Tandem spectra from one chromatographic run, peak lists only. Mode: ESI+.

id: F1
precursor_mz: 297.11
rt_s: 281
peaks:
193.08   628
205.08   609
206.89   391
221.07   391
235.10   372
240.09   372
271.93   365
280.91   378
282.09   1000
283.10   513
END

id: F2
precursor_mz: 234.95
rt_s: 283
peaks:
104.88   495
134.98   495
162.92   505
168.92   495
176.94   495
178.53   456
197.02   592
198.94   543
201.06   592
234.95   1000
END

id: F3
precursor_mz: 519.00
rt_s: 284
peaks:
151.52   457
217.97   488
249.00   472
325.80   449
336.87   441
339.13   464
339.47   1000
363.29   504
453.93   527
468.81   441
END

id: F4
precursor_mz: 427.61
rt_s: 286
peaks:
55.47   540
127.04   1000
159.07   510
247.08   700
265.05   720
270.42   550
323.37   590
328.87   550
359.95   560
392.85   640
END

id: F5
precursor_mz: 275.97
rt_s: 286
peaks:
105.08   182
127.70   198
134.94   205
165.53   202
180.94   209
191.51   198
194.01   205
198.93   1000
224.89   190
234.95   240
END

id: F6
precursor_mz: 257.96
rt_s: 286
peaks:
116.93   567
189.08   516
199.93   598
200.92   526
208.90   546
218.13   485
218.94   1000
236.94   773
252.94   876
252.98   546
END

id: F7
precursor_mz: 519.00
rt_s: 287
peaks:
168.98   866
224.92   821
229.93   955
282.95   836
319.93   1000
356.88   940
396.50   866
397.84   836
399.81   940
420.27   806
END

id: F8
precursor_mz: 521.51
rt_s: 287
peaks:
95.01   821
247.92   702
265.46   702
300.31   731
312.96   925
320.93   791
330.46   686
330.97   865
339.47   1000
394.48   806
END

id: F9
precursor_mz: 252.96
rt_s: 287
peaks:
82.40   197
98.26   214
157.12   176
179.09   173
190.07   210
198.92   339
216.93   203
234.95   1000
252.95   264
252.96   241
END

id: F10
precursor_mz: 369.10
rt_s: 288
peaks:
161.91   402
217.07   507
221.07   427
235.08   518
245.07   603
246.06   402
273.06   342
291.07   1000
319.07   613
321.88   317
END

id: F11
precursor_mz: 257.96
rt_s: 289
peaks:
47.15   604
54.65   478
97.99   423
107.51   514
198.93   450
200.91   478
216.96   487
218.92   450
224.43   459
236.95   1000
END

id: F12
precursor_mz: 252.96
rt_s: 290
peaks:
131.05   428
159.51   457
177.03   836
180.92   436
195.53   421
198.93   921
200.02   471
216.93   614
234.95   1000
252.95   571
END

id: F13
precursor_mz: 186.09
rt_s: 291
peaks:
101.96   356
106.97   375
115.97   344
124.97   350
133.98   1000
138.99   387
142.98   438
143.99   394
152.95   369
168.93   319
END

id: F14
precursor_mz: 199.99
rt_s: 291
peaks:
101.33   310
130.00   340
138.96   599
139.95   325
140.96   386
156.96   1000
158.97   701
174.97   406
175.98   487
194.99   279
END

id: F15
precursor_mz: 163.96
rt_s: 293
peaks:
60.36   419
106.96   590
115.97   448
116.93   457
124.97   1000
125.48   590
133.98   657
142.98   533
147.97   638
151.99   514
END

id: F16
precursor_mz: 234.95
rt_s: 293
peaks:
115.49   426
157.44   442
178.05   372
178.90   419
198.93   1000
208.92   426
209.96   426
213.93   388
216.94   566
234.95   535
END

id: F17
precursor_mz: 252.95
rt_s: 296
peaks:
72.55   246
85.50   278
100.38   251
111.08   262
182.55   272
198.93   654
217.44   309
231.93   309
234.94   1000
235.95   403
END

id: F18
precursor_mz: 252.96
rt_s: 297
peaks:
176.98   234
183.93   294
187.99   221
198.93   390
206.91   221
216.93   364
217.94   390
234.95   1000
234.98   221
252.95   325
END

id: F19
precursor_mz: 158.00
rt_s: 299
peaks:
52.89   645
79.52   591
97.96   1000
118.92   527
125.47   484
126.97   570
131.50   484
134.95   495
142.98   484
152.94   495
END

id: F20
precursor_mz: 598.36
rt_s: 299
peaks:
98.10   366
105.08   428
158.11   1000
158.14   428
159.13   384
279.06   420
418.04   384
477.79   366
488.83   384
598.28   393
END

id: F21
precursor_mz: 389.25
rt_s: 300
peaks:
135.06   674
149.03   522
152.96   489
161.02   522
239.47   500
252.91   543
330.87   511
342.37   533
358.36   511
389.25   1000
END

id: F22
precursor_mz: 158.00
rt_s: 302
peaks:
60.21   345
99.46   360
106.96   1000
115.97   374
116.93   367
116.97   338
117.96   360
133.98   712
134.88   374
142.98   755
END

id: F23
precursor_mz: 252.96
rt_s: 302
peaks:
106.97   327
121.22   320
135.12   360
155.02   340
193.03   320
198.93   1000
199.43   380
216.94   800
234.95   813
236.95   327
END

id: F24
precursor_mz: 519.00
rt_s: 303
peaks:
94.82   781
173.01   1000
243.90   849
292.97   753
330.48   835
346.83   726
395.51   726
413.94   726
427.84   877
472.82   781
END

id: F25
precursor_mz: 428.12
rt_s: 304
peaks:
57.56   495
230.98   477
273.11   458
277.53   523
293.40   561
316.85   477
317.07   523
319.08   953
320.07   1000
358.85   589
END

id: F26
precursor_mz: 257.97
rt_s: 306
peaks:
119.71   353
152.11   365
195.40   385
198.93   1000
200.52   372
209.95   385
213.45   417
216.93   474
234.94   539
236.94   461
END

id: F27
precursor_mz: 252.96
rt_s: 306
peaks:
117.95   200
152.96   238
197.90   212
198.93   323
198.97   242
199.92   192
204.41   200
208.93   196
216.94   523
234.95   1000
END

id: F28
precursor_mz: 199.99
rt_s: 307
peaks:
122.95   423
138.96   785
140.96   541
150.95   333
156.97   749
158.97   1000
174.97   444
174.98   351
175.97   362
176.98   502
END

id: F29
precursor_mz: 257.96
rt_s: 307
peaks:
120.95   350
155.92   365
163.53   401
194.93   401
198.91   562
198.94   380
199.94   394
200.92   1000
234.94   431
236.96   861
END

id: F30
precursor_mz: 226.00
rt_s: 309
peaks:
79.57   386
96.96   386
98.33   417
101.43   331
122.95   339
138.98   457
163.03   417
182.92   386
184.97   1000
202.97   402
END

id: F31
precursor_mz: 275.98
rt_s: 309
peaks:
60.54   267
128.00   272
132.96   267
176.02   306
184.21   306
198.93   539
203.93   283
216.94   355
234.95   1000
235.97   294
END

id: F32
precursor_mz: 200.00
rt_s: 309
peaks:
45.16   335
47.58   329
107.64   348
120.95   549
122.95   537
150.97   323
152.96   396
154.99   372
174.98   433
176.98   1000
END

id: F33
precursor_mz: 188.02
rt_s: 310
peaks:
116.93   450
120.95   439
125.48   626
134.94   1000
136.95   714
163.54   55
181.93   461
END

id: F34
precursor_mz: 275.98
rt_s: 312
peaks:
157.94   403
168.92   395
180.92   386
186.91   479
191.94   428
198.93   487
216.95   1000
218.93   395
234.95   588
252.97   403
END

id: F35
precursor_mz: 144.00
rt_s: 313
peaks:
69.60   717
105.96   377
108.69   387
116.94   509
120.94   490
124.97   547
133.98   1000
134.94   340
138.93   245
138.96   472
END

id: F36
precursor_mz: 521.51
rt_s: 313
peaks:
208.96   726
221.11   693
299.93   774
320.91   709
348.46   726
365.03   1000
365.21   839
368.47   919
386.98   791
455.94   936
END

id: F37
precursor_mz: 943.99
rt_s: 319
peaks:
58.58   333
424.15   373
555.29   240
690.57   300
740.65   300
745.15   327
755.59   307
761.35   267
848.62   260
944.00   1000
END

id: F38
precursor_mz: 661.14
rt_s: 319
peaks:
205.12   514
319.09   423
476.85   459
519.10   522
547.08   441
554.11   595
563.12   459
569.08   496
583.10   1000
599.79   450
END

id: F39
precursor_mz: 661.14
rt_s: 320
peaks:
294.03   398
319.08   790
464.14   413
519.22   427
535.08   493
538.10   507
565.10   623
582.07   406
583.12   1000
584.12   529
END

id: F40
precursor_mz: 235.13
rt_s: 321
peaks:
152.96   553
153.86   606
159.00   627
176.95   596
182.91   1000
184.92   596
185.44   681
198.92   776
222.49   575
234.93   862
END

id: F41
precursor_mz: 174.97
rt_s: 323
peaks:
64.35   602
107.46   602
120.96   505
128.94   602
133.07   559
138.95   903
139.95   505
146.10   462
156.96   936
174.97   1000
END

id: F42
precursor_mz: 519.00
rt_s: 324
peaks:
170.98   500
235.47   1000
247.93   708
299.90   547
316.03   528
342.92   594
353.98   547
358.95   500
384.84   604
433.95   547
END

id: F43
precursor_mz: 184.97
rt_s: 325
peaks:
75.77   516
88.95   701
97.96   516
106.97   680
124.97   1000
133.98   979
134.95   546
142.98   557
170.96   794
174.98   526
END

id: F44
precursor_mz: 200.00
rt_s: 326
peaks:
116.93   376
120.95   333
122.95   414
138.95   691
140.96   648
156.97   512
158.97   784
165.43   364
174.97   827
176.98   1000
END

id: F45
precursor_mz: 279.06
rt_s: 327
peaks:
152.06   203
177.07   197
178.08   256
179.09   260
205.06   291
212.04   230
236.05   455
237.05   272
251.07   413
279.06   1000
END

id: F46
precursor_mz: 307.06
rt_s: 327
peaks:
152.06   72
176.06   96
178.08   144
205.06   106
206.07   76
208.05   71
236.05   71
237.06   140
279.07   1000
280.07   165
END

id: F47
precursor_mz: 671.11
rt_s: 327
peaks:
279.07   560
280.07   406
307.06   661
308.07   238
347.05   1000
353.04   352
363.02   246
371.04   209
381.03   238
399.03   382
END

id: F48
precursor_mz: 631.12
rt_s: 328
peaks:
251.07   142
265.05   242
266.05   106
279.07   1000
280.07   256
289.05   109
291.06   124
307.06   760
308.06   186
526.12   101
END

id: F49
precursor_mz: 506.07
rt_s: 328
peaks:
130.25   352
279.07   1000
307.07   591
335.02   602
353.03   432
353.07   352
354.04   398
367.00   335
371.04   665
381.03   449
END

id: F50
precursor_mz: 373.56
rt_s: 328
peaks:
122.06   347
184.10   354
235.08   347
279.07   1000
280.07   468
299.01   340
307.07   461
331.03   369
350.99   340
367.00   354
END

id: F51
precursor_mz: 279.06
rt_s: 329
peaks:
116.93   187
134.94   183
165.07   177
177.07   180
178.08   310
205.06   238
208.06   232
236.04   460
237.06   302
279.07   1000
END

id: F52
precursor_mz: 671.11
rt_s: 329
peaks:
268.03   230
278.94   280
279.07   589
307.06   1000
347.05   606
348.05   539
354.05   213
371.04   330
381.03   227
399.03   450
END

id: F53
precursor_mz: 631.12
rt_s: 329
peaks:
251.07   264
265.05   548
266.06   205
267.06   172
277.04   124
279.07   1000
280.06   527
281.04   135
307.06   509
525.08   182
END

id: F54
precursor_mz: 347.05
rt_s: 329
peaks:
175.11   281
179.09   311
181.10   407
197.17   296
236.90   296
237.04   289
254.03   304
276.91   296
279.07   1000
336.02   341
END

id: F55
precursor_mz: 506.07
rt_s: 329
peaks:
186.31   363
265.05   411
268.15   384
279.07   1000
335.02   384
354.88   384
381.02   459
384.03   377
399.05   411
406.00   370
END

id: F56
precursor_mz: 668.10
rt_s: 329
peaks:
64.72   268
279.06   1000
280.07   600
307.06   385
326.55   332
335.03   395
344.05   293
347.05   727
381.02   254
399.11   259
END

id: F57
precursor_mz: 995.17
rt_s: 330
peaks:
233.05   233
277.10   279
279.05   465
285.62   297
347.05   1000
348.06   250
353.56   256
610.15   244
656.92   238
663.39   250
END

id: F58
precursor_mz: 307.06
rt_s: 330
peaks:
166.08   100
177.06   104
178.08   182
179.08   107
205.07   159
208.05   117
212.04   167
236.05   109
279.06   1000
280.07   204
END

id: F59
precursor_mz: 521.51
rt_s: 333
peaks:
49.04   438
150.96   457
339.93   467
348.48   1000
372.81   495
389.02   438
390.86   581
424.82   476
438.79   467
455.95   514
END

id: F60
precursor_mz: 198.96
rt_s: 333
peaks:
120.95   509
123.03   517
138.96   457
140.96   698
156.96   1000
157.96   638
158.97   991
174.98   724
175.97   664
176.98   991
END

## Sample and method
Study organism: Actinomyces
MS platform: maXis
Title: ICBG Stuffs Upload
